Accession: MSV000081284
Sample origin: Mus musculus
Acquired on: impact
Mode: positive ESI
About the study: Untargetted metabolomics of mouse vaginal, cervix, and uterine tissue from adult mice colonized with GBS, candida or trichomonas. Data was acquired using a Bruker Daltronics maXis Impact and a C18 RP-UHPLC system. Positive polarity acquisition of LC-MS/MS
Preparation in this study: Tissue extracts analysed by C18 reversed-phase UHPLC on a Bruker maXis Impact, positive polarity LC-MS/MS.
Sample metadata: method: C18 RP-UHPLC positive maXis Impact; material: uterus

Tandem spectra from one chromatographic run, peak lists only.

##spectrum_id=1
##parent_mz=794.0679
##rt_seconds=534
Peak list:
mass=86.0973, height=45
mass=146.9815, height=202
mass=184.0731, height=1000
mass=185.0773, height=46
mass=599.5059, height=54
mass=621.4904, height=70
mass=651.5372, height=95
mass=723.4978, height=45
mass=733.5191, height=46
mass=745.4851, height=61
mass=782.5706, height=123
mass=783.5787, height=45

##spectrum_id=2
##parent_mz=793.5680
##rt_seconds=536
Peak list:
mass=86.0968, height=50
mass=146.9822, height=287
mass=184.0737, height=1000
mass=185.0750, height=61
mass=599.5045, height=58
mass=621.4894, height=90
mass=651.5389, height=92
mass=652.5444, height=44
mass=723.5007, height=54
mass=731.5000, height=70
mass=732.5070, height=44
mass=733.5186, height=109
mass=745.4826, height=65
mass=782.5730, height=102
mass=783.5753, height=46
mass=790.5792, height=58

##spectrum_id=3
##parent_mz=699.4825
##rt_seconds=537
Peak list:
mass=184.0734, height=430
mass=337.2767, height=20
mass=339.2957, height=20
mass=699.4834, height=1000

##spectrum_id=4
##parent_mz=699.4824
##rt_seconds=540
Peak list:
mass=184.0739, height=784
mass=337.2828, height=34
mass=339.2902, height=50
mass=699.4832, height=1000

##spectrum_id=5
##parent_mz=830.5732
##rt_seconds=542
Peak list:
mass=86.0972, height=179
mass=146.9820, height=958
mass=164.9918, height=73
mass=184.0734, height=529
mass=341.3077, height=60
mass=489.2400, height=66
mass=625.5239, height=156
mass=626.5273, height=72
mass=627.5386, height=142
mass=645.4909, height=77
mass=647.5042, height=787
mass=648.5087, height=370
mass=649.5198, height=620
mass=650.5226, height=231
mass=769.4850, height=69
mass=771.4981, height=658
mass=772.5020, height=337
mass=773.5118, height=541
mass=774.5181, height=199
mass=775.5244, height=59
mass=828.5544, height=81
mass=830.5723, height=1000

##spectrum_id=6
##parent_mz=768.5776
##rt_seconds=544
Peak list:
mass=86.0978, height=40
mass=146.9822, height=173
mass=184.0734, height=1000
mass=185.0779, height=69
mass=627.5372, height=58
mass=707.5032, height=85
mass=708.5000, height=46
mass=709.5187, height=59
mass=728.5238, height=45
mass=756.5538, height=53
mass=766.5761, height=76

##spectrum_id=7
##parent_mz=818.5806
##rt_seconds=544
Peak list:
mass=86.0965, height=75
mass=146.9819, height=220
mass=162.9566, height=42
mass=184.0734, height=1000
mass=185.0765, height=104
mass=621.4877, height=103
mass=637.4861, height=58
mass=647.5040, height=47
mass=745.4796, height=79
mass=757.5187, height=91
mass=758.5151, height=41
mass=759.5330, height=83
mass=761.4666, height=93
mass=771.4963, height=55
mass=804.5614, height=156
mass=805.5609, height=69
mass=816.5894, height=77

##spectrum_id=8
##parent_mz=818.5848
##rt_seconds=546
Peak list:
mass=86.0965, height=67
mass=146.9821, height=244
mass=162.9555, height=40
mass=184.0739, height=1000
mass=185.0766, height=82
mass=621.4866, height=82
mass=622.4932, height=62
mass=637.4854, height=55
mass=647.5024, height=54
mass=745.4829, height=80
mass=757.5245, height=66
mass=758.5237, height=52
mass=759.5322, height=87
mass=760.5359, height=41
mass=761.4643, height=58
mass=771.4938, height=57
mass=804.5569, height=116
mass=805.5655, height=40
mass=816.5919, height=91

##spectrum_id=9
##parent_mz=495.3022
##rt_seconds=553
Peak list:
mass=494.5676, height=361
mass=495.3024, height=1000
mass=495.5701, height=157

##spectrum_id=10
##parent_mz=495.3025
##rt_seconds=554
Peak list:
mass=494.4995, height=12
mass=494.5681, height=275
mass=495.3030, height=1000
mass=495.5716, height=126

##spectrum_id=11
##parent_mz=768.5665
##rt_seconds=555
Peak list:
mass=86.0968, height=51
mass=146.9819, height=282
mass=184.0734, height=1000
mass=185.0758, height=45
mass=563.5411, height=41
mass=627.5398, height=197
mass=628.5409, height=97
mass=707.5037, height=66
mass=709.5190, height=174
mass=710.5233, height=50
mass=723.5005, height=43
mass=754.5393, height=67
mass=756.5557, height=54
mass=766.5782, height=46

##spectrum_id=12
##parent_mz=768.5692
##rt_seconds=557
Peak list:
mass=86.0968, height=65
mass=146.9821, height=307
mass=184.0738, height=1000
mass=185.0762, height=58
mass=563.5432, height=54
mass=599.5085, height=44
mass=627.5395, height=210
mass=628.5410, height=123
mass=707.5023, height=69
mass=708.5134, height=46
mass=709.5168, height=160
mass=710.5209, height=70
mass=723.5043, height=54
mass=754.5440, height=62
mass=755.5464, height=40
mass=756.5576, height=65
mass=766.5755, height=58
